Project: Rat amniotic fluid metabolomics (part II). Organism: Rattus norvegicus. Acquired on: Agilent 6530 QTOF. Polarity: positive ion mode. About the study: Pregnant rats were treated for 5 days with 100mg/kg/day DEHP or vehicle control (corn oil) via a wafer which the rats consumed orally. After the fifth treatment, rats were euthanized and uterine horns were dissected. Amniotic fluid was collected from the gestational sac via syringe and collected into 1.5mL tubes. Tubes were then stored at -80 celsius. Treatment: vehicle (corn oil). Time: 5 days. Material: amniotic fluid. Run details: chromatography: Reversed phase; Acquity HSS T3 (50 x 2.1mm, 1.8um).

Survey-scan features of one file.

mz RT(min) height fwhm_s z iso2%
157.083 27.54 2.4e3 33 - -
170.988 27.54 2.2e3 6 - -
191.022 27.55 2.6e3 53 - -
669.551 27.56 6.7e3 15 - -
191.019 27.56 1.9e3 6 - -
323.229 27.57 2.1e3 7 1 -
158.994 27.58 2.5e3 4 - -
897.708 27.60 2.0e3 45 - -
127.982 27.61 5.6e3 5 - -
143.028 27.62 3.4e3 21 - -
295.198 27.62 2.7e3 3 - -
901.726 27.63 8.2e3 63 - -
671.577 27.63 7.5e3 11 1 -
448.356 27.63 2.5e3 21 2 -
133.967 27.64 2.1e3 6 - -
128.977 27.64 2.0e3 5 - -
902.736 27.68 5.7e3 30 - -
185.112 27.69 4.6e3 15 - -
182.974 27.69 3.1e3 3 - -
927.742 27.70 2.3e3 22 - -
323.225 27.70 2.1e3 8 - -
309.212 27.72 2.7e3 11 - -
117.959 27.73 2.0e3 4 - -
619.529 27.76 1.0e4 7 1 13
128.981 27.76 2.3e3 16 - -
899.698 27.78 2.1e3 11 - -
902.760 27.78 4.9e3 5 - -
837.683 27.79 6.2e3 10 1 -
127.981 27.80 5.5e3 6 - -
428.331 27.80 3.0e3 13 2 -
170.993 27.80 1.9e3 12 - -
817.706 27.81 2.4e3 12 - -
469.306 27.82 2.5e3 9 - -
290.934 27.83 1.9e3 15 - -
671.587 27.86 6.4e3 8 - -
670.607 27.87 5.8e3 7 - -
897.720 27.89 2.0e3 14 - -
182.970 27.90 3.7e3 29 - -
146.957 27.90 2.4e3 19 - -
305.020 27.91 2.5e3 7 - -
